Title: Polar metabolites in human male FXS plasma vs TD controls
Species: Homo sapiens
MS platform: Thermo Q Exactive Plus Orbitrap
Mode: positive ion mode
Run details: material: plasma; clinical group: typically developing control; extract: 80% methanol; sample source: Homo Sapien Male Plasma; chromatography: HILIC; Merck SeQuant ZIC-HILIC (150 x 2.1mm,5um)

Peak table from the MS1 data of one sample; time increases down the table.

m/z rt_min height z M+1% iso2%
105.074 9.09 4.9e4 - - -
915.734 9.12 2.2e5 - - -
320.034 9.12 2.1e5 - - -
107.061 9.12 1.6e5 - - -
214.032 9.12 1.3e5 - - -
161.128 9.12 8.9e4 - - -
123.092 9.12 8.5e4 - - -
188.139 9.12 7.8e4 - - -
154.097 9.12 7.3e4 - - -
870.796 9.12 6.8e4 - - -
146.045 9.12 6.7e4 - - -
130.123 9.12 5.8e4 - - -
176.067 9.14 2.0e5 - - -
271.023 9.14 1.4e5 - - -
205.118 9.14 1.2e5 - - -
98.072 9.14 1.1e5 - - -
863.745 9.14 1.1e5 - - -
133.076 9.14 1.0e5 - - -
211.108 9.14 9.3e4 - - -
300.048 9.14 8.1e4 - - -
105.045 9.14 7.5e4 - - -
194.093 9.14 6.3e4 - - -
112.095 9.14 5.6e4 - - -
365.105 9.16 1.5e5 - - -
106.086 9.16 1.3e5 - - -
136.087 9.16 8.7e4 - - -
192.050 9.16 7.8e4 - - -
122.071 9.16 7.5e4 - - -
191.066 9.19 8.0e4 - - -
148.108 9.19 4.9e4 - - -
181.097 9.21 1.4e5 - - -
138.066 9.21 6.3e4 - - -
170.096 9.21 5.1e4 - - -
112.051 9.24 9.4e4 - - -
119.085 9.24 7.5e4 - - -
166.064 9.24 5.9e4 - - -
966.385 9.26 3.1e5 - - -
231.181 9.26 8.1e4 - - -
358.218 9.26 6.5e4 - - -
170.081 9.26 6.0e4 - - -
234.077 9.28 4.6e5 - - -
264.191 9.28 2.0e5 - - -
144.113 9.28 1.7e5 - - -
304.027 9.28 1.5e5 - - -
235.092 9.28 1.3e5 - - -
198.079 9.28 8.2e4 - - -
72.045 9.28 7.7e4 - - -
265.009 9.28 7.1e4 - - -
571.068 9.28 7.0e4 - - -
118.065 9.28 5.9e4 - - -
966.159 9.28 5.1e4 - - -
191.186 9.31 2.0e5 - - -
285.020 9.31 1.4e5 - - -
966.049 9.31 8.5e4 - - -
151.983 9.31 7.9e4 - - -
164.128 9.31 6.1e4 - - -
284.995 9.33 1.9e5 - - -
249.045 9.33 1.4e5 - - -
222.181 9.33 1.1e5 - - -
105.099 9.33 1.0e5 - - -
118.134 9.33 9.8e4 - - -
89.071 9.33 8.3e4 - - -
127.058 9.33 6.0e4 - - -
168.113 9.33 6.0e4 - - -
182.081 9.33 4.3e4 - - -
128.118 9.36 4.1e5 - - -
280.186 9.36 3.5e5 1 15 -
320.004 9.36 1.4e5 - - -
959.379 9.36 1.3e5 - - -
193.155 9.36 1.2e5 - - -
88.073 9.36 1.0e5 - - -
165.113 9.36 8.5e4 - - -
112.076 9.36 7.3e4 - - -
119.060 9.36 5.6e4 - - -
171.076 9.36 5.6e4 - - -
118.090 9.38 9.5e4 - - -
88.078 9.38 9.1e4 - - -
140.082 9.38 8.6e4 - - -
179.154 9.38 7.7e4 - - -
323.181 9.38 6.8e4 - - -
241.154 9.38 6.6e4 - - -
114.128 9.38 5.7e4 - - -
162.112 9.40 3.6e5 - - -
129.139 9.40 1.2e5 - - -
167.154 9.40 9.5e4 - - -
186.196 9.40 7.5e4 - - -
142.086 9.40 6.9e4 - - -
225.144 9.40 6.9e4 - - -
94.065 9.40 6.5e4 - - -
229.118 9.40 5.7e4 - - -
282.202 9.40 5.7e4 - - -
140.126 9.40 4.8e4 - - -
250.051 9.43 4.2e5 - - -
146.165 9.43 3.5e5 - - -
212.139 9.43 2.7e5 - - -
156.042 9.43 2.4e5 - - -
230.150 9.43 1.5e5 - - -
170.129 9.43 1.5e5 - - -
178.133 9.43 1.1e5 - - -
252.191 9.43 7.5e4 - - -
255.155 9.43 7.1e4 - - -
103.123 9.43 5.6e4 - - -
248.197 9.43 5.4e4 - - -
96.958 9.43 4.8e4 - - -
210.124 9.45 7.0e4 - - -
915.627 9.45 6.1e4 - - -
180.087 9.45 5.7e4 - - -
217.154 9.45 5.6e4 - - -
248.233 9.45 4.3e4 - - -
195.113 9.48 3.6e5 - - -
194.129 9.48 2.7e5 - - -
183.113 9.48 1.5e5 - - -
915.577 9.48 1.4e5 - - -
208.144 9.48 1.0e5 - - -
118.091 9.48 9.3e4 - - -
144.138 9.48 6.6e4 - - -
212.118 9.48 5.6e4 - - -
182.092 9.48 5.3e4 - - -
209.092 9.48 5.3e4 - - -
177.102 9.50 3.2e5 - - -
194.085 9.50 2.4e5 - - -
151.087 9.50 1.4e5 - - -
721.336 9.50 1.3e5 - - -
126.074 9.50 9.2e4 - - -
250.176 9.50 8.0e4 - - -
142.026 9.50 7.6e4 - - -
155.154 9.50 6.5e4 - - -
220.133 9.50 4.1e4 - - -
182.129 9.52 1.5e5 - - -
959.325 9.52 1.3e5 - - -
146.129 9.52 1.2e5 - - -
141.121 9.52 9.2e4 - - -
197.128 9.52 8.8e4 - - -
191.081 9.52 7.4e4 - - -
203.223 9.52 5.7e4 - - -
278.903 9.52 5.3e4 - - -
222.116 9.52 5.3e4 - - -
222.124 9.52 4.9e4 - - -
250.093 9.55 3.6e5 - - -
263.087 9.55 1.8e5 - - -
294.202 9.55 1.5e5 - - -
192.113 9.55 1.3e5 - - -
118.083 9.55 1.0e5 - - -
276.155 9.55 9.2e4 - - -
247.106 9.55 8.7e4 - - -
160.181 9.55 7.8e4 - - -
285.069 9.55 6.6e4 - - -
174.160 9.55 5.7e4 - - -
295.150 9.55 5.6e4 - - -
210.112 9.55 5.0e4 - - -
128.954 9.57 2.0e5 - - -
88.095 9.57 7.6e4 - - -
193.133 9.57 7.5e4 - - -
188.139 9.57 6.7e4 - - -
489.113 9.57 5.2e4 - - -
522.202 9.57 5.1e4 - - -
119.085 9.60 8.0e4 - - -
185.165 9.60 5.5e4 - - -
214.099 9.60 4.8e4 - - -
132.150 9.62 1.5e5 - - -
201.123 9.62 1.3e5 - - -
156.113 9.62 1.1e5 - - -
124.076 9.62 9.0e4 - - -
198.123 9.62 6.9e4 - - -
103.123 9.62 6.8e4 - - -
173.128 9.62 6.6e4 - - -
908.834 9.62 6.2e4 - - -
135.092 9.62 6.0e4 - - -
89.108 9.64 1.8e5 - - -
527.158 9.64 1.6e5 - - -
212.212 9.64 9.3e4 - - -
125.082 9.64 8.9e4 - - -
120.081 9.64 8.7e4 - - -
238.176 9.64 5.9e4 - - -
452.880 9.64 5.4e4 - - -
244.066 9.64 4.8e4 - - -
209.149 9.67 2.1e5 - - -
159.149 9.67 1.3e5 - - -
179.118 9.67 9.2e4 - - -
118.091 9.67 8.9e4 - - -
199.108 9.67 8.3e4 - - -
195.134 9.67 7.4e4 - - -
184.108 9.67 7.3e4 - - -
73.085 9.67 7.3e4 - - -
144.102 9.67 6.9e4 - - -
180.113 9.67 6.6e4 - - -
71.061 9.67 6.3e4 - - -
119.118 9.69 1.1e5 - - -
158.165 9.69 8.3e4 - - -
160.097 9.69 7.9e4 - - -
118.123 9.69 6.7e4 - - -
298.197 9.72 6.8e4 - - -
213.123 9.74 2.7e5 - - -
165.102 9.74 2.2e5 - - -
176.118 9.74 1.9e5 - - -
142.097 9.74 1.8e5 - - -
193.097 9.74 1.3e5 - - -
105.122 9.74 1.2e5 - - -
167.081 9.74 1.1e5 - - -
118.082 9.74 1.1e5 - - -
